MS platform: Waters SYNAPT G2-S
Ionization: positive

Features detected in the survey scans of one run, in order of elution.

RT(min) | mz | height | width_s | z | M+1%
13.56 | 682.999 | 5.5e3 | 23 | - | -
13.56 | 596.597 | 5.2e3 | 32 | - | -
13.56 | 441.324 | 5.1e3 | 19 | - | -
13.56 | 727.024 | 4.9e3 | 19 | - | -
13.56 | 349.184 | 4.9e3 | 70 | - | -
13.56 | 358.368 | 4.4e3 | 34 | - | -
13.56 | 793.600 | 4.3e3 | 21 | - | -
13.59 | 734.543 | 1.1e4 | 36 | - | -
13.59 | 788.609 | 9.5e3 | 25 | 1 | 73
13.59 | 700.562 | 8.8e3 | 29 | - | -
13.59 | 876.661 | 8.0e3 | 25 | - | -
13.59 | 584.928 | 7.7e3 | 23 | 2 | 80
13.59 | 393.298 | 7.2e3 | 281 | - | -
13.59 | 488.358 | 6.4e3 | 251 | - | -
13.59 | 603.495 | 6.3e3 | 38 | - | -
13.59 | 714.479 | 5.7e3 | 25 | - | -
13.59 | 606.942 | 5.4e3 | 34 | - | -
13.59 | 944.703 | 5.3e3 | 10 | - | -
13.59 | 814.635 | 5.0e3 | 12 | - | -
13.59 | 651.475 | 4.8e3 | 21 | - | -
13.59 | 705.012 | 4.8e3 | 28 | - | -
13.59 | 621.444 | 4.3e3 | 241 | - | -
13.63 | 633.486 | 1.4e4 | 89 | - | -
13.63 | 729.564 | 9.6e3 | 66 | 1 | 74
13.63 | 748.569 | 9.5e3 | 21 | - | -
13.63 | 744.583 | 9.0e3 | 51 | - | -
13.63 | 655.570 | 8.0e3 | 19 | - | -
13.63 | 832.635 | 7.5e3 | 27 | - | -
13.63 | 715.591 | 6.9e3 | 21 | - | -
13.63 | 906.692 | 6.6e3 | 27 | - | -
13.66 | 689.532 | 1.2e4 | 87 | - | -
13.66 | 927.725 | 9.8e3 | 43 | - | -
13.66 | 675.518 | 9.7e3 | 62 | - | -
13.66 | 368.425 | 8.0e3 | 23 | - | -
13.66 | 664.582 | 6.8e3 | 15 | - | -
13.66 | 815.590 | 6.1e3 | 27 | - | -
13.66 | 773.573 | 5.7e3 | 17 | - | -
13.66 | 255.232 | 5.7e3 | 27 | - | -
13.66 | 652.586 | 4.8e3 | 13 | - | -
13.70 | 661.504 | 1.3e4 | 38 | - | -
13.70 | 616.584 | 1.2e4 | 85 | - | -
13.70 | 761.591 | 9.9e3 | 27 | - | -
13.70 | 747.579 | 9.3e3 | 36 | - | -
13.70 | 708.496 | 8.7e3 | 26 | - | -
13.70 | 709.537 | 8.1e3 | 45 | - | -
13.70 | 640.537 | 7.9e3 | 34 | - | -
13.70 | 607.470 | 7.4e3 | 87 | - | -
13.70 | 483.368 | 6.8e3 | 81 | - | -
13.70 | 745.538 | 6.3e3 | 49 | - | -
13.70 | 314.278 | 5.8e3 | 27 | - | -
13.70 | 646.596 | 5.4e3 | 15 | - | -
13.70 | 533.456 | 5.2e3 | 10 | - | -
13.73 | 680.582 | 1.1e4 | 53 | - | -
13.73 | 749.591 | 1.1e4 | 68 | - | -
13.73 | 439.342 | 1.0e4 | 111 | - | -
13.73 | 633.481 | 9.6e3 | 13 | - | -
13.73 | 304.300 | 8.7e3 | 206 | - | -
13.73 | 765.565 | 6.0e3 | 27 | - | -
13.73 | 869.669 | 5.9e3 | 34 | - | -
13.73 | 426.329 | 5.3e3 | 36 | - | -
13.76 | 328.321 | 1.4e4 | 113 | - | -
13.76 | 738.623 | 1.1e4 | 83 | 1 | 60
13.76 | 419.315 | 1.0e4 | 43 | - | -
13.76 | 327.289 | 1.0e4 | 75 | - | -
13.76 | 312.325 | 8.5e3 | 170 | - | -
13.80 | 217.018 | 1.3e4 | 60 | - | -
13.80 | 133.086 | 9.8e3 | 43 | - | -
13.80 | 758.602 | 7.7e3 | 40 | - | -
13.80 | 674.556 | 7.7e3 | 77 | - | -
13.80 | 656.542 | 7.3e3 | 34 | - | -
13.83 | 455.314 | 1.4e4 | 74 | - | -
13.83 | 694.567 | 1.2e4 | 75 | - | -
13.83 | 467.373 | 1.1e4 | 85 | - | -
13.83 | 722.527 | 1.1e4 | 83 | - | -
13.83 | 653.574 | 1.0e4 | 111 | - | -
13.83 | 589.481 | 9.0e3 | 75 | - | -
13.83 | 686.441 | 8.4e3 | 70 | - | -
13.83 | 743.579 | 7.5e3 | 58 | - | -
13.83 | 621.542 | 7.2e3 | 36 | - | -
13.83 | 549.523 | 7.2e3 | 88 | - | -
13.83 | 561.451 | 6.2e3 | 60 | - | -
13.83 | 631.528 | 6.0e3 | 53 | - | -
13.83 | 690.537 | 5.9e3 | 90 | - | -
13.88 | 724.608 | 1.3e4 | 81 | 1 | 61
13.88 | 605.511 | 1.2e4 | 53 | - | -
13.88 | 453.217 | 1.1e4 | 96 | - | -
13.88 | 654.603 | 9.4e3 | 55 | - | -
13.88 | 469.329 | 9.2e3 | 136 | - | -
13.88 | 764.641 | 8.1e3 | 79 | - | -
13.88 | 642.519 | 7.5e3 | 38 | - | -
13.88 | 340.353 | 7.3e3 | 64 | - | -
13.88 | 604.503 | 6.7e3 | 51 | - | -
13.88 | 612.555 | 6.5e3 | 36 | - | -
13.91 | 309.279 | 1.4e4 | 125 | - | -
13.91 | 642.567 | 1.0e4 | 81 | 1 | 55
13.91 | 757.595 | 9.6e3 | 67 | - | -
13.91 | 782.651 | 6.3e3 | 12 | - | -
13.91 | 1041.336 | 5.8e3 | 16 | - | -
13.95 | 700.571 | 1.1e4 | 71 | - | -
13.95 | 649.479 | 1.0e4 | 28 | - | -
13.95 | 790.660 | 9.8e3 | 38 | - | -
13.95 | 943.701 | 9.5e3 | 45 | - | -
13.95 | 305.157 | 7.1e3 | 160 | - | -
13.95 | 750.625 | 6.5e3 | 14 | - | -
13.95 | 427.305 | 6.0e3 | 55 | - | -
13.95 | 255.232 | 6.0e3 | 72 | - | -
13.95 | 397.295 | 6.0e3 | 40 | - | -
13.98 | 788.590 | 1.2e4 | 29 | - | -
13.98 | 787.589 | 1.1e4 | 34 | - | -
13.98 | 693.621 | 9.8e3 | 47 | - | -
13.98 | 591.535 | 9.1e3 | 88 | - | -
13.98 | 680.619 | 8.9e3 | 62 | - | -
13.98 | 606.552 | 8.7e3 | 85 | - | -
13.98 | 753.641 | 7.9e3 | 68 | - | -
13.98 | 664.581 | 7.6e3 | 19 | - | -
13.98 | 928.730 | 7.0e3 | 32 | - | -
13.98 | 494.566 | 6.9e3 | 40 | - | -
13.98 | 566.521 | 6.7e3 | 29 | - | -
13.98 | 645.967 | 6.3e3 | 102 | - | -
14.02 | 727.483 | 1.4e4 | 60 | - | -
14.02 | 691.490 | 8.6e3 | 79 | - | -
14.02 | 748.538 | 8.0e3 | 76 | - | -
14.02 | 493.389 | 7.6e3 | 32 | - | -
14.02 | 936.749 | 7.1e3 | 14 | - | -
14.02 | 743.456 | 6.7e3 | 58 | - | -
14.02 | 601.941 | 5.7e3 | 38 | - | -
14.02 | 284.267 | 5.0e3 | 21 | - | -
14.02 | 140.118 | 4.7e3 | 15 | - | -
14.05 | 797.578 | 1.1e4 | 73 | - | -
14.05 | 708.492 | 9.9e3 | 92 | - | -
14.05 | 655.570 | 8.1e3 | 47 | - | -
14.05 | 721.522 | 7.7e3 | 43 | - | -
14.05 | 550.596 | 7.7e3 | 34 | - | -
14.05 | 563.539 | 7.6e3 | 74 | - | -
14.05 | 298.347 | 7.5e3 | 64 | - | -
14.05 | 715.547 | 6.9e3 | 64 | - | -
14.05 | 575.540 | 6.8e3 | 79 | - | -
14.05 | 783.613 | 6.5e3 | 57 | - | -
14.05 | 579.360 | 6.4e3 | 176 | - | -
14.05 | 657.486 | 6.3e3 | 32 | - | -
14.05 | 673.538 | 6.2e3 | 32 | - | -
14.05 | 682.634 | 6.0e3 | 27 | - | -
14.05 | 744.630 | 5.8e3 | 49 | - | -
14.05 | 188.054 | 5.8e3 | 25 | - | -
14.05 | 444.335 | 5.6e3 | 17 | - | -
14.05 | 552.539 | 5.4e3 | 12 | - | -
14.05 | 1140.821 | 5.0e3 | 21 | - | -
14.08 | 752.639 | 1.4e4 | 84 | - | -
14.08 | 681.605 | 1.1e4 | 32 | - | -
14.08 | 692.656 | 1.0e4 | 38 | - | -
14.08 | 563.466 | 8.7e3 | 70 | - | -
14.08 | 838.623 | 5.8e3 | 13 | - | -
14.08 | 261.110 | 5.8e3 | 87 | - | -
14.12 | 670.561 | 1.2e4 | 75 | - | -
14.12 | 632.538 | 1.1e4 | 40 | 1 | 66
14.12 | 355.284 | 9.5e3 | 96 | - | -
14.12 | 701.409 | 7.3e3 | 34 | - | -
14.12 | 659.526 | 7.1e3 | 17 | - | -
14.12 | 792.061 | 4.5e3 | 17 | 2 | 127
14.15 | 631.565 | 1.0e4 | 53 | - | -
14.15 | 593.551 | 9.0e3 | 72 | - | -
14.15 | 763.566 | 8.3e3 | 11 | - | -
14.15 | 411.310 | 8.1e3 | 100 | - | -
14.15 | 723.527 | 8.0e3 | 36 | - | -
14.15 | 684.649 | 7.8e3 | 40 | - | -
14.15 | 496.269 | 7.4e3 | 34 | - | -
14.15 | 1068.647 | 6.3e3 | 21 | - | -
14.15 | 732.645 | 5.9e3 | 29 | - | -
14.15 | 876.659 | 5.7e3 | 17 | - | -
14.15 | 621.443 | 5.6e3 | 19 | - | -
14.20 | 748.559 | 1.5e4 | 23 | - | -
14.20 | 796.577 | 1.4e4 | 77 | - | -
14.20 | 739.572 | 1.0e4 | 83 | - | -
14.20 | 777.565 | 8.8e3 | 30 | - | -
14.20 | 772.274 | 8.0e3 | 21 | - | -
14.20 | 805.593 | 7.1e3 | 32 | - | -
14.20 | 548.612 | 6.5e3 | 21 | - | -
14.20 | 680.480 | 6.4e3 | 29 | - | -
14.23 | 695.637 | 1.5e4 | 53 | - | -
14.23 | 789.622 | 1.3e4 | 23 | - | -
14.23 | 383.141 | 1.3e4 | 49 | - | -
14.23 | 681.598 | 1.0e4 | 23 | - | -
14.23 | 779.589 | 7.6e3 | 38 | - | -
14.23 | 686.554 | 7.4e3 | 49 | - | -
14.23 | 759.521 | 7.1e3 | 34 | - | -
14.23 | 993.749 | 7.0e3 | 74 | - | -
14.27 | 327.078 | 1.1e4 | 67 | - | -
14.27 | 789.598 | 7.9e3 | 15 | - | -
14.27 | 689.993 | 6.4e3 | 81 | - | -
14.27 | 747.604 | 6.0e3 | 13 | - | -
14.27 | 773.539 | 6.0e3 | 27 | - | -
14.27 | 742.651 | 5.6e3 | 15 | - | -
14.27 | 712.006 | 5.5e3 | 38 | - | -
14.30 | 950.802 | 1.3e4 | 28 | 1 | 67
14.30 | 777.624 | 1.2e4 | 45 | - | -
14.30 | 710.593 | 7.8e3 | 79 | - | -
14.30 | 349.184 | 5.0e3 | 23 | - | -
14.34 | 580.538 | 1.1e4 | 91 | - | -
14.34 | 787.585 | 9.4e3 | 29 | - | -
14.34 | 971.729 | 9.3e3 | 51 | 1 | 65
14.34 | 737.544 | 8.9e3 | 71 | - | -
14.34 | 696.577 | 8.0e3 | 71 | - | -
14.34 | 630.602 | 7.6e3 | 38 | - | -
14.34 | 589.556 | 6.1e3 | 38 | - | -
14.34 | 798.578 | 5.6e3 | 23 | - | -
14.34 | 723.598 | 5.5e3 | 19 | - | -
14.37 | 577.555 | 1.1e4 | 85 | - | -
14.37 | 551.540 | 9.4e3 | 73 | - | -
14.37 | 671.563 | 9.1e3 | 64 | - | -
14.37 | 955.756 | 8.7e3 | 43 | 1 | 75
14.37 | 888.678 | 8.5e3 | 23 | 1 | 75
14.37 | 841.635 | 7.8e3 | 68 | - | -
14.37 | 550.491 | 7.7e3 | 47 | - | -
14.37 | 607.391 | 7.6e3 | 66 | - | -
14.37 | 823.629 | 7.6e3 | 73 | - | -
14.37 | 793.600 | 7.2e3 | 43 | - | -
14.37 | 736.611 | 6.8e3 | 56 | - | -
14.37 | 552.541 | 6.5e3 | 29 | - | -
14.37 | 533.456 | 5.8e3 | 34 | - | -
14.37 | 625.550 | 5.8e3 | 17 | - | -
14.37 | 299.258 | 5.4e3 | 36 | - | -
14.40 | 538.521 | 1.3e4 | 73 | - | -
14.40 | 756.528 | 1.3e4 | 83 | 1 | 77
14.40 | 697.652 | 1.1e4 | 62 | - | -
14.40 | 778.590 | 1.0e4 | 43 | - | -
14.40 | 641.512 | 9.7e3 | 79 | - | -
14.40 | 766.553 | 9.1e3 | 55 | - | -
14.40 | 619.566 | 6.8e3 | 38 | - | -
14.40 | 576.505 | 5.6e3 | 30 | - | -
14.44 | 714.587 | 1.4e4 | 83 | - | -
14.44 | 713.569 | 1.1e4 | 34 | - | -
14.44 | 668.655 | 1.1e4 | 43 | - | -
14.44 | 716.643 | 9.4e3 | 49 | - | -
14.44 | 668.582 | 8.1e3 | 49 | - | -
14.44 | 755.533 | 6.5e3 | 64 | - | -
14.44 | 603.495 | 6.4e3 | 45 | - | -
14.44 | 839.625 | 6.3e3 | 58 | - | -
14.44 | 633.486 | 6.3e3 | 23 | - | -
14.44 | 810.682 | 5.8e3 | 17 | - | -
14.47 | 786.641 | 1.1e4 | 27 | - | -
14.47 | 729.546 | 1.1e4 | 25 | - | -
14.47 | 430.089 | 1.1e4 | 21 | - | -
14.47 | 771.654 | 9.0e3 | 62 | - | -
14.47 | 785.625 | 8.9e3 | 64 | - | -
14.47 | 1114.356 | 8.5e3 | 10 | 1 | 104
14.47 | 431.087 | 8.1e3 | 21 | - | -
14.47 | 409.331 | 7.4e3 | 29 | - | -
14.47 | 573.522 | 6.5e3 | 51 | - | -
14.47 | 984.712 | 6.2e3 | 21 | - | -
14.47 | 524.476 | 6.2e3 | 36 | - | -
14.47 | 602.523 | 6.2e3 | 45 | - | -
14.47 | 342.018 | 6.1e3 | 15 | - | -
14.51 | 705.722 | 6.9e3 | 17 | - | -
14.51 | 698.663 | 6.5e3 | 15 | - | -
14.55 | 733.522 | 1.4e4 | 17 | - | -
14.55 | 806.687 | 1.0e4 | 71 | 1 | 58
14.55 | 811.645 | 9.6e3 | 34 | - | -
14.55 | 603.572 | 9.2e3 | 72 | - | -
14.55 | 615.497 | 8.8e3 | 81 | - | -
14.55 | 601.555 | 7.4e3 | 53 | - | -
14.55 | 636.557 | 6.7e3 | 43 | - | -
14.55 | 538.491 | 6.6e3 | 45 | - | -
14.55 | 361.366 | 5.5e3 | 15 | - | -
14.59 | 780.669 | 1.1e4 | 83 | - | -
14.59 | 832.704 | 9.5e3 | 70 | - | -
14.59 | 702.584 | 9.1e3 | 66 | - | -
14.59 | 589.521 | 6.8e3 | 17 | - | -
14.59 | 758.488 | 6.5e3 | 47 | - | -
14.59 | 690.632 | 6.2e3 | 15 | - | -
14.59 | 578.558 | 5.6e3 | 29 | - | -
14.62 | 799.641 | 1.2e4 | 47 | - | -
14.62 | 675.555 | 9.6e3 | 36 | - | -
14.62 | 663.534 | 9.0e3 | 28 | - | -
14.62 | 815.615 | 9.0e3 | 30 | - | -
14.62 | 779.660 | 8.7e3 | 97 | - | -
14.62 | 564.359 | 7.7e3 | 215 | - | -
14.62 | 133.086 | 5.2e3 | 19 | - | -
14.66 | 755.656 | 1.4e4 | 62 | - | -
14.66 | 587.547 | 1.3e4 | 155 | - | -
14.66 | 341.305 | 1.3e4 | 95 | - | -
14.66 | 591.571 | 1.1e4 | 73 | 1 | 61
14.66 | 864.799 | 7.9e3 | 14 | - | -
14.66 | 682.636 | 7.7e3 | 34 | - | -
14.66 | 837.657 | 7.3e3 | 23 | - | -
14.66 | 903.701 | 6.6e3 | 15 | - | -
14.66 | 367.142 | 5.1e3 | 26 | - | -
14.69 | 659.507 | 1.4e4 | 53 | - | -
14.69 | 803.626 | 1.3e4 | 21 | - | -
14.69 | 930.675 | 9.9e3 | 130 | - | -
14.69 | 701.572 | 9.5e3 | 58 | - | -
14.69 | 659.598 | 8.3e3 | 28 | - | -
14.69 | 829.633 | 8.2e3 | 27 | - | -
14.69 | 638.643 | 6.8e3 | 21 | - | -
14.69 | 240.232 | 5.9e3 | 110 | - | -
14.69 | 629.586 | 5.5e3 | 12 | - | -
14.72 | 820.702 | 1.2e4 | 70 | 1 | 62
14.72 | 775.586 | 1.1e4 | 27 | - | -
14.72 | 803.639 | 1.0e4 | 17 | - | -
14.72 | 886.625 | 9.3e3 | 100 | 1 | 88
14.72 | 825.658 | 8.8e3 | 57 | - | -
14.72 | 479.482 | 7.8e3 | 34 | - | -
14.72 | 505.498 | 7.6e3 | 25 | - | -
14.76 | 1188.374 | 1.5e4 | 9 | 1 | 112
14.76 | 846.292 | 1.3e4 | 13 | - | -
14.76 | 847.293 | 1.1e4 | 13 | 1 | 75
14.76 | 890.816 | 1.1e4 | 19 | 1 | 65
14.76 | 734.629 | 1.1e4 | 32 | - | -
14.76 | 720.685 | 8.6e3 | 23 | - | -
14.76 | 781.673 | 6.8e3 | 51 | - | -
14.79 | 632.633 | 1.5e4 | 27 | 1 | 50
14.79 | 800.654 | 1.4e4 | 27 | - | -
14.79 | 916.709 | 1.3e4 | 38 | - | -
14.79 | 648.628 | 1.1e4 | 71 | - | -
14.79 | 928.832 | 1.1e4 | 19 | 1 | 68
14.79 | 633.581 | 9.6e3 | 40 | - | -
14.79 | 580.570 | 8.8e3 | 81 | - | -
14.79 | 672.625 | 8.5e3 | 25 | - | -
14.79 | 771.548 | 7.5e3 | 94 | - | -
14.79 | 682.670 | 7.4e3 | 25 | - | -
14.79 | 851.669 | 7.3e3 | 21 | - | -
14.79 | 788.646 | 7.0e3 | 45 | - | -
14.79 | 802.536 | 6.9e3 | 58 | - | -
14.79 | 1184.849 | 6.3e3 | 68 | - | -
14.79 | 312.362 | 6.3e3 | 151 | - | -
14.79 | 743.565 | 6.2e3 | 21 | - | -
14.79 | 727.586 | 5.9e3 | 19 | - | -
14.83 | 798.683 | 1.5e4 | 49 | - | -
14.83 | 813.657 | 1.1e4 | 58 | - | -
14.83 | 579.570 | 1.1e4 | 68 | - | -
14.83 | 712.681 | 9.9e3 | 23 | - | -
14.83 | 622.614 | 9.4e3 | 51 | - | -
14.83 | 916.832 | 9.2e3 | 17 | - | -
14.83 | 662.644 | 8.3e3 | 34 | - | -
14.83 | 150.063 | 6.8e3 | 138 | - | -
14.83 | 931.678 | 5.5e3 | 17 | - | -
14.87 | 605.586 | 1.3e4 | 58 | 1 | 55
14.87 | 937.640 | 7.8e3 | 15 | - | -
14.87 | 843.648 | 7.7e3 | 30 | - | -
14.87 | 909.705 | 7.0e3 | 19 | - | -
14.87 | 589.591 | 6.4e3 | 21 | - | -
14.91 | 870.617 | 1.0e4 | 110 | - | -
14.91 | 357.068 | 1.0e4 | 79 | - | -
14.91 | 1001.208 | 8.5e3 | 8 | 1 | 87
14.91 | 865.689 | 8.4e3 | 32 | - | -
14.91 | 431.086 | 8.2e3 | 10 | - | -
14.91 | 1032.291 | 6.8e3 | 8 | - | -
14.94 | 827.673 | 1.3e4 | 47 | - | -
14.94 | 839.674 | 1.3e4 | 43 | 1 | 58
14.94 | 917.714 | 1.2e4 | 40 | - | -
14.94 | 430.089 | 1.2e4 | 15 | - | -
14.94 | 1008.291 | 1.1e4 | 8 | 1 | 82
14.94 | 748.645 | 1.1e4 | 27 | 1 | 68
14.94 | 621.582 | 9.9e3 | 36 | - | -
14.94 | 1007.290 | 9.3e3 | 10 | - | -
14.94 | 879.744 | 9.2e3 | 21 | - | -
14.94 | 855.649 | 8.5e3 | 29 | - | -
14.94 | 282.052 | 8.5e3 | 10 | - | -
14.94 | 620.602 | 6.4e3 | 19 | - | -
14.94 | 881.664 | 6.0e3 | 14 | - | -
14.98 | 787.643 | 1.3e4 | 68 | - | -
14.98 | 721.477 | 1.1e4 | 25 | - | -
14.98 | 929.723 | 8.3e3 | 8 | - | -
14.98 | 627.569 | 6.3e3 | 47 | - | -
14.98 | 641.587 | 5.7e3 | 21 | - | -
15.01 | 808.702 | 1.4e4 | 71 | - | -
15.01 | 652.659 | 1.2e4 | 23 | 1 | 49
15.01 | 857.663 | 1.2e4 | 38 | - | -
15.01 | 799.685 | 1.0e4 | 53 | - | -
15.01 | 674.638 | 8.1e3 | 27 | - | -
15.01 | 907.840 | 6.8e3 | 8 | - | -
15.01 | 933.694 | 5.8e3 | 12 | - | -
15.01 | 941.657 | 5.3e3 | 19 | - | -
15.04 | 696.686 | 1.5e4 | 23 | 1 | 48
15.04 | 704.690 | 1.1e4 | 17 | 1 | 51
15.04 | 860.735 | 1.1e4 | 60 | 1 | 70
15.04 | 631.601 | 9.4e3 | 40 | - | -
15.04 | 383.331 | 8.0e3 | 83 | - | -
15.04 | 869.667 | 6.7e3 | 28 | - | -
15.04 | 856.645 | 6.7e3 | 40 | - | -
15.04 | 838.625 | 5.7e3 | 43 | - | -
15.04 | 667.604 | 5.0e3 | 23 | - | -
15.08 | 703.585 | 1.3e4 | 32 | 1 | 56
15.08 | 819.632 | 1.2e4 | 21 | - | -
15.08 | 647.598 | 1.0e4 | 28 | - | -
15.08 | 646.649 | 9.7e3 | 15 | - | -
15.08 | 493.498 | 9.2e3 | 29 | - | -
15.08 | 722.483 | 7.1e3 | 16 | - | -
15.11 | 676.660 | 1.5e4 | 38 | 1 | 56
15.11 | 853.689 | 1.1e4 | 43 | 1 | 77
15.11 | 619.601 | 9.4e3 | 47 | - | -
15.11 | 823.721 | 9.1e3 | 60 | - | -
15.11 | 733.519 | 8.6e3 | 94 | - | -
15.11 | 459.279 | 7.6e3 | 334 | - | -
15.11 | 519.513 | 7.4e3 | 19 | - | -
15.11 | 726.696 | 7.3e3 | 13 | - | -
15.11 | 716.650 | 6.6e3 | 17 | - | -
15.15 | 845.663 | 1.5e4 | 68 | - | -
15.15 | 848.732 | 1.4e4 | 45 | 1 | 63
15.15 | 783.590 | 1.4e4 | 17 | 1 | 59
15.15 | 874.751 | 8.1e3 | 27 | - | -
